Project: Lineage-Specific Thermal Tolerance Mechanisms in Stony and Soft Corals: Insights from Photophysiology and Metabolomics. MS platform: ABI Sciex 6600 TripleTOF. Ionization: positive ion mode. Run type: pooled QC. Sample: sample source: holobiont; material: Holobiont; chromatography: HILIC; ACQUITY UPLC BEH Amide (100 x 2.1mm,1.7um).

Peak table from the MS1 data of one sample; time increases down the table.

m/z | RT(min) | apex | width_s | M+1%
594.802 | 6.21 | 5.7e6 | 7 | -
890.704 | 6.21 | 5.2e6 | 7 | -
636.793 | 6.21 | 3.9e6 | 7 | -
742.756 | 6.21 | 3.6e6 | 7 | -
965.676 | 6.21 | 3.0e6 | 7 | -
773.757 | 6.21 | 2.7e6 | 6 | -
275.914 | 6.21 | 2.5e6 | 9 | -
955.688 | 6.21 | 2.5e6 | 7 | -
1188.596 | 6.21 | 2.2e6 | 8 | -
818.222 | 6.21 | 2.1e6 | 5 | -
344.984 | 6.21 | 1.9e6 | 13 | -
871.204 | 6.21 | 1.7e6 | 7 | 148
732.255 | 6.21 | 1.6e6 | 5 | -
1135.615 | 6.21 | 1.5e6 | 7 | -
614.811 | 6.21 | 1.5e6 | 7 | -
924.186 | 6.21 | 1.5e6 | 7 | -
530.828 | 6.21 | 1.4e6 | 7 | -
1100.666 | 6.21 | 1.3e6 | 7 | -
314.903 | 6.22 | 3.6e6 | 9 | -
487.843 | 6.22 | 1.8e6 | 8 | -
835.757 | 6.22 | 1.6e6 | 8 | -
354.895 | 6.22 | 1.3e6 | 9 | -
709.784 | 6.22 | 1.2e6 | 5 | -
146.111 | 6.23 | 5.7e6 | 3 | -
104.107 | 6.24 | 7.6e6 | 9 | -
347.145 | 6.25 | 1.0e7 | 3 | 13
100.076 | 6.25 | 9.9e6 | 2 | -
274.126 | 6.25 | 3.9e6 | 3 | -
215.052 | 6.25 | 2.8e6 | 3 | -
176.128 | 6.27 | 1.0e7 | 4 | 8
83.060 | 6.27 | 6.0e6 | 4 | -
104.107 | 6.28 | 1.1e7 | 3 | -
97.076 | 6.29 | 4.0e6 | 8 | -
232.168 | 6.30 | 7.2e6 | 4 | -
99.044 | 6.30 | 5.6e6 | 5 | -
114.091 | 6.30 | 4.6e6 | 70 | -
111.067 | 6.30 | 2.9e6 | 7 | -
89.023 | 6.30 | 1.1e6 | 3 | -
75.044 | 6.30 | 9.5e5 | 3 | -
126.077 | 6.31 | 8.4e6 | 6 | -
80.050 | 6.31 | 1.9e6 | 7 | -
190.118 | 6.31 | 9.6e5 | 24 | -
238.129 | 6.32 | 1.0e7 | 6 | 9
220.118 | 6.32 | 7.2e6 | 5 | -
125.082 | 6.32 | 2.9e6 | 9 | -
236.149 | 6.32 | 1.8e6 | 19 | -
104.107 | 6.33 | 1.3e7 | 19 | 7
188.128 | 6.33 | 7.7e6 | 9 | 9
108.056 | 6.33 | 3.5e6 | 8 | -
96.056 | 6.33 | 3.4e6 | 7 | -
258.110 | 6.34 | 1.3e7 | 4 | 9
98.071 | 6.34 | 6.0e6 | 8 | -
110.071 | 6.34 | 4.8e6 | 8 | -
118.086 | 6.34 | 4.5e6 | 5 | -
217.154 | 6.34 | 1.4e6 | 3 | -
101.060 | 6.35 | 4.7e6 | 5 | -
84.044 | 6.35 | 1.9e6 | 3 | -
126.078 | 6.36 | 9.8e6 | 3 | -
131.034 | 6.36 | 9.0e6 | 3 | -
163.079 | 6.36 | 6.0e6 | 15 | -
112.062 | 6.36 | 4.6e6 | 4 | -
130.050 | 6.36 | 4.0e6 | 3 | -
280.092 | 6.36 | 3.2e6 | 5 | -
243.098 | 6.36 | 1.8e6 | 5 | -
111.092 | 6.36 | 1.4e6 | 119 | -
148.061 | 6.38 | 8.3e6 | 5 | 6
261.108 | 6.38 | 4.9e6 | 4 | 14
303.119 | 6.38 | 4.9e6 | 3 | -
84.045 | 6.38 | 3.9e6 | 4 | -
214.006 | 6.38 | 3.0e6 | 5 | -
286.151 | 6.38 | 2.2e6 | 3 | -
253.999 | 6.38 | 1.2e6 | 5 | -
102.055 | 6.38 | 1.0e6 | 8 | -
319.970 | 6.38 | 1.0e6 | 5 | -
425.935 | 6.38 | 9.6e5 | 4 | -
162.112 | 6.39 | 1.2e7 | 30 | 9
98.071 | 6.39 | 7.2e6 | 5 | -
84.056 | 6.39 | 4.2e6 | 11 | -
239.026 | 6.39 | 2.8e6 | 13 | -
246.117 | 6.39 | 1.8e6 | 24 | -
329.058 | 6.39 | 1.7e6 | 20 | -
296.009 | 6.39 | 1.6e6 | 5 | -
177.088 | 6.39 | 1.3e6 | 101 | -
198.053 | 6.39 | 9.6e5 | 26 | -
347.145 | 6.40 | 1.2e7 | 4 | 12
175.071 | 6.40 | 3.4e6 | 5 | -
190.108 | 6.40 | 2.7e6 | 17 | -
148.097 | 6.40 | 2.6e6 | 52 | -
177.077 | 6.40 | 2.3e6 | 120 | -
214.144 | 6.40 | 1.3e6 | 7 | -
160.106 | 6.40 | 1.2e6 | 58 | -
113.060 | 6.40 | 1.1e6 | 61 | -
303.155 | 6.40 | 1.1e6 | 27 | -
154.061 | 6.40 | 9.9e5 | 130 | -
144.102 | 6.41 | 3.6e6 | 68 | -
158.118 | 6.41 | 2.9e6 | 52 | -
248.095 | 6.41 | 2.0e6 | 5 | -
289.139 | 6.41 | 1.0e6 | 13 | -
262.128 | 6.42 | 7.1e6 | 3 | 12
282.118 | 6.42 | 2.5e6 | 3 | -
270.156 | 6.42 | 2.5e6 | 6 | -
365.105 | 6.42 | 2.0e6 | 4 | -
190.144 | 6.42 | 1.8e6 | 23 | -
187.072 | 6.42 | 1.7e6 | 5 | -
276.144 | 6.43 | 1.2e7 | 3 | 14
171.076 | 6.43 | 3.6e6 | 44 | -
177.066 | 6.43 | 1.2e6 | 76 | -
245.113 | 6.44 | 1.6e7 | 30 | -
174.113 | 6.44 | 3.2e6 | 60 | -
193.121 | 6.44 | 1.7e6 | 44 | -
174.124 | 6.45 | 4.2e6 | 45 | -
192.132 | 6.45 | 3.2e6 | 22 | -
411.010 | 6.45 | 1.3e6 | 21 | -
118.086 | 6.46 | 7.4e6 | 209 | 6
98.071 | 6.46 | 7.0e6 | 4 | -
194.127 | 6.46 | 3.1e6 | 36 | -
205.120 | 6.46 | 1.5e6 | 4 | -
516.975 | 6.46 | 1.2e6 | 40 | -
184.058 | 6.49 | 4.8e6 | 12 | -
203.052 | 6.49 | 1.5e6 | 5 | -
174.103 | 6.50 | 1.2e6 | 137 | -
139.098 | 6.50 | 9.5e5 | 98 | -
114.103 | 6.51 | 2.0e6 | 28 | -
126.078 | 6.52 | 1.0e7 | 9 | -
83.061 | 6.52 | 9.0e6 | 11 | -
131.129 | 6.52 | 8.7e6 | 28 | -
201.087 | 6.52 | 6.2e6 | 5 | 8
311.116 | 6.52 | 3.7e6 | 21 | 16
160.088 | 6.52 | 2.6e6 | 107 | -
219.109 | 6.52 | 1.2e6 | 6 | -
347.145 | 6.54 | 4.5e6 | 3 | 15
126.078 | 6.56 | 9.7e6 | 3 | -
100.051 | 6.57 | 4.9e6 | 18 | -
322.150 | 6.57 | 4.5e6 | 5 | 12
187.098 | 6.57 | 1.3e6 | 138 | -
261.145 | 6.58 | 7.4e6 | 3 | 10
273.145 | 6.61 | 4.0e6 | 3 | 13
268.139 | 6.62 | 2.3e6 | 6 | -
250.128 | 6.62 | 1.2e6 | 6 | -
218.139 | 6.63 | 2.1e6 | 3 | -
247.129 | 6.63 | 1.6e6 | 5 | -
665.267 | 6.64 | 1.7e6 | 30 | -
204.123 | 6.65 | 8.9e6 | 3 | 13
158.092 | 6.66 | 4.5e6 | 11 | -
247.004 | 6.66 | 3.2e6 | 22 | 15
136.087 | 6.66 | 2.0e6 | 120 | -
72.081 | 6.66 | 1.8e6 | 28 | -
192.119 | 6.67 | 6.5e6 | 11 | -
201.123 | 6.67 | 1.4e6 | 4 | -
122.071 | 6.68 | 6.9e6 | 34 | -
540.219 | 6.68 | 1.9e6 | 15 | 27
137.082 | 6.68 | 1.5e6 | 126 | -
329.007 | 6.70 | 3.4e6 | 23 | -
483.061 | 6.70 | 1.0e6 | 5 | -
262.982 | 6.71 | 1.9e6 | 24 | -
177.114 | 6.74 | 1.1e6 | 122 | -
91.050 | 6.75 | 1.7e6 | 26 | -
306.932 | 6.75 | 1.3e6 | 3 | -
388.935 | 6.75 | 1.0e6 | 3 | -
164.921 | 6.76 | 3.6e6 | 5 | -
151.035 | 6.77 | 1.4e6 | 125 | -
178.109 | 6.77 | 1.4e6 | 147 | -
188.093 | 6.78 | 1.6e6 | 131 | -
347.145 | 6.78 | 1.1e6 | 7 | -
382.837 | 6.79 | 3.3e6 | 4 | -
404.820 | 6.79 | 2.3e6 | 5 | -
480.792 | 6.79 | 1.9e6 | 3 | -
401.869 | 6.79 | 1.6e6 | 3 | -
502.772 | 6.79 | 1.5e6 | 3 | -
376.820 | 6.79 | 1.4e6 | 3 | -
360.843 | 6.79 | 1.0e6 | 3 | -
378.853 | 6.79 | 9.9e5 | 3 | -
214.109 | 6.79 | 9.7e5 | 140 | -
142.939 | 6.81 | 5.0e6 | 4 | -
202.997 | 6.81 | 2.5e6 | 5 | -
281.920 | 6.81 | 1.2e6 | 3 | -
518.751 | 6.81 | 1.1e6 | 4 | -
297.897 | 6.81 | 1.0e6 | 4 | -
83.061 | 6.82 | 8.9e6 | 72 | -
426.802 | 6.82 | 1.9e6 | 3 | -
218.975 | 6.82 | 1.3e6 | 5 | -
445.833 | 6.82 | 1.1e6 | 5 | -
284.870 | 6.83 | 1.1e7 | 7 | -
546.752 | 6.83 | 3.6e6 | 6 | -
568.734 | 6.83 | 1.3e6 | 7 | -
540.734 | 6.83 | 1.1e6 | 7 | -
524.771 | 6.84 | 3.7e6 | 5 | -
502.788 | 6.84 | 3.0e6 | 3 | -
764.663 | 6.84 | 2.2e6 | 4 | -
786.648 | 6.84 | 2.1e6 | 4 | -
176.093 | 6.84 | 1.9e6 | 135 | -
259.937 | 6.84 | 1.2e6 | 4 | -
321.913 | 6.84 | 1.1e6 | 6 | -
192.119 | 6.85 | 6.0e6 | 11 | -
112.062 | 6.85 | 5.5e6 | 14 | -
303.902 | 6.85 | 3.8e6 | 6 | 15
319.880 | 6.85 | 1.5e6 | 5 | -
497.832 | 6.85 | 1.4e6 | 3 | -
759.711 | 6.85 | 1.2e6 | 3 | -
344.929 | 6.85 | 1.1e6 | 5 | -
209.048 | 6.86 | 1.1e7 | 8 | 7
82.065 | 6.86 | 2.6e6 | 56 | -
165.058 | 6.86 | 2.3e6 | 104 | -
128.071 | 6.86 | 1.8e6 | 33 | -
808.626 | 6.86 | 1.7e6 | 5 | -
453.121 | 6.86 | 1.4e6 | 3 | -
262.074 | 6.86 | 1.1e6 | 5 | -
126.078 | 6.87 | 1.1e7 | 23 | -
236.113 | 6.87 | 4.5e6 | 8 | 10
325.884 | 6.87 | 2.2e6 | 9 | 14
306.852 | 6.88 | 3.4e6 | 13 | -
491.224 | 6.90 | 2.5e6 | 4 | 27
328.834 | 6.90 | 1.1e6 | 10 | -
295.129 | 6.92 | 5.9e6 | 3 | 12
264.090 | 6.93 | 2.7e6 | 3 | -
126.078 | 6.98 | 1.0e7 | 8 | -
123.055 | 6.98 | 1.8e6 | 99 | -
439.142 | 7.03 | 1.6e7 | 3 | 15
98.071 | 7.03 | 7.3e6 | 79 | -
455.117 | 7.03 | 1.3e6 | 3 | -
182.078 | 7.09 | 5.1e6 | 13 | 5
344.984 | 7.14 | 1.2e6 | 74 | -
127.073 | 7.16 | 2.2e6 | 131 | -
112.062 | 7.17 | 5.3e6 | 5 | -
329.007 | 7.19 | 2.3e6 | 78 | 19
128.954 | 7.20 | 2.0e6 | 66 | -
126.078 | 7.23 | 1.0e7 | 5 | -
146.081 | 7.27 | 1.5e7 | 92 | -
126.078 | 7.27 | 1.0e7 | 3 | -
414.198 | 7.29 | 1.6e6 | 5 | 16
126.078 | 7.33 | 9.1e6 | 3 | -
126.078 | 7.37 | 9.9e6 | 3 | -
126.078 | 7.45 | 9.8e6 | 13 | -
112.062 | 7.45 | 5.4e6 | 15 | -
112.062 | 7.50 | 5.0e6 | 5 | -
247.096 | 7.54 | 1.4e6 | 4 | -
112.062 | 7.58 | 4.9e6 | 3 | -
126.078 | 7.64 | 9.3e6 | 5 | -
112.062 | 7.68 | 5.6e6 | 7 | -
262.982 | 7.68 | 1.7e6 | 100 | -
247.004 | 7.73 | 2.6e6 | 108 | -
112.062 | 7.80 | 5.2e6 | 9 | -
160.094 | 7.85 | 1.5e6 | 11 | -
192.119 | 7.85 | 1.3e6 | 8 | -
131.129 | 8.05 | 1.1e7 | 172 | 6
126.078 | 8.05 | 9.5e6 | 3 | -
404.993 | 8.07 | 1.3e6 | 102 | -
181.028 | 8.08 | 2.7e6 | 209 | -
114.103 | 8.08 | 2.3e6 | 137 | -
126.078 | 8.10 | 9.6e6 | 7 | -
167.049 | 8.10 | 1.4e6 | 209 | -
322.990 | 8.10 | 1.4e6 | 160 | -
166.051 | 8.10 | 1.1e6 | 176 | -
140.002 | 8.14 | 6.8e6 | 180 | -
183.062 | 8.15 | 1.2e6 | 178 | -
165.051 | 8.18 | 9.6e6 | 207 | -
112.062 | 8.18 | 5.1e6 | 11 | -
124.024 | 8.19 | 4.6e6 | 178 | 14
91.050 | 8.19 | 2.1e6 | 198 | -
72.081 | 8.19 | 1.6e6 | 174 | -
98.975 | 8.19 | 1.6e6 | 178 | -
194.118 | 8.28 | 1.2e6 | 215 | -
112.062 | 8.31 | 4.8e6 | 3 | 5
112.062 | 8.35 | 4.9e6 | 7 | -
442.747 | 8.35 | 1.3e6 | 6 | 63
203.150 | 8.51 | 2.4e6 | 31 | -
126.078 | 8.52 | 8.9e6 | 3 | -
112.062 | 8.53 | 4.6e6 | 7 | 4
126.078 | 8.58 | 8.8e6 | 3 | -
126.078 | 8.61 | 9.1e6 | 3 | -
112.062 | 8.61 | 4.8e6 | 5 | -
371.265 | 8.64 | 1.8e6 | 5 | 18
221.655 | 8.68 | 1.1e6 | 6 | 18
112.062 | 8.69 | 4.7e6 | 5 | -
126.078 | 8.71 | 9.4e6 | 6 | -
112.062 | 8.72 | 5.0e6 | 10 | -
189.160 | 8.73 | 5.4e6 | 9 | 10
116.046 | 8.76 | 1.4e6 | 172 | -
170.092 | 8.88 | 1.8e6 | 128 | -
101.035 | 8.90 | 1.5e6 | 217 | -
373.244 | 8.90 | 1.3e6 | 7 | 19
144.982 | 9.01 | 2.0e6 | 77 | -
321.913 | 9.08 | 2.6e6 | 69 | -
126.078 | 9.11 | 9.3e6 | 25 | -
112.062 | 9.11 | 5.0e6 | 19 | -
126.078 | 9.25 | 9.1e6 | 7 | -
112.062 | 9.27 | 4.5e6 | 4 | -
99.044 | 9.33 | 4.7e6 | 9 | 6
277.110 | 9.34 | 7.5e6 | 9 | 14
179.074 | 9.34 | 7.0e6 | 9 | 12
112.062 | 9.34 | 5.6e6 | 3 | -
171.066 | 9.34 | 2.8e6 | 11 | 13
117.055 | 9.34 | 2.6e6 | 9 | -
139.059 | 9.35 | 1.1e6 | 8 | -
112.062 | 9.48 | 5.9e6 | 3 | -
126.078 | 9.51 | 1.1e7 | 11 | -
112.062 | 9.51 | 5.6e6 | 3 | 5
176.128 | 9.51 | 1.1e6 | 3 | -
174.124 | 9.52 | 2.5e6 | 3 | -
144.102 | 9.52 | 1.8e6 | 8 | -
122.081 | 9.52 | 1.3e6 | 138 | -
126.078 | 9.59 | 1.1e7 | 5 | -
126.078 | 9.62 | 1.1e7 | 5 | -
112.062 | 9.62 | 6.0e6 | 7 | -
142.035 | 9.72 | 5.2e6 | 178 | -
174.124 | 9.72 | 1.9e6 | 6 | -
158.012 | 9.73 | 1.3e6 | 205 | -
126.078 | 9.76 | 1.2e7 | 7 | -
112.062 | 9.76 | 6.1e6 | 11 | -
83.061 | 9.86 | 8.9e6 | 124 | -
112.062 | 9.86 | 5.9e6 | 9 | -
128.954 | 9.93 | 1.7e6 | 15 | -
83.060 | 9.96 | 1.0e7 | 6 | -
126.078 | 10.10 | 1.2e7 | 12 | -
112.062 | 10.15 | 6.5e6 | 10 | -
126.078 | 10.18 | 1.4e7 | 4 | -
320.256 | 10.18 | 1.9e6 | 7 | 21
298.274 | 10.19 | 3.6e6 | 7 | 23
280.263 | 10.19 | 2.0e6 | 7 | 17
312.253 | 10.19 | 1.1e6 | 7 | -
679.282 | 10.20 | 1.5e6 | 9 | 39
415.171 | 10.20 | 1.1e6 | 25 | -
274.274 | 10.20 | 1.1e6 | 3 | -
540.219 | 10.20 | 1.0e6 | 9 | -
334.235 | 10.20 | 9.8e5 | 11 | -
151.035 | 10.22 | 2.4e6 | 11 | -
665.267 | 10.22 | 1.8e6 | 8 | 32
110.071 | 10.28 | 1.4e7 | 13 | -
128.954 | 10.28 | 1.5e6 | 9 | -
140.986 | 10.62 | 1.0e6 | 38 | -
122.071 | 10.63 | 1.6e7 | 41 | -
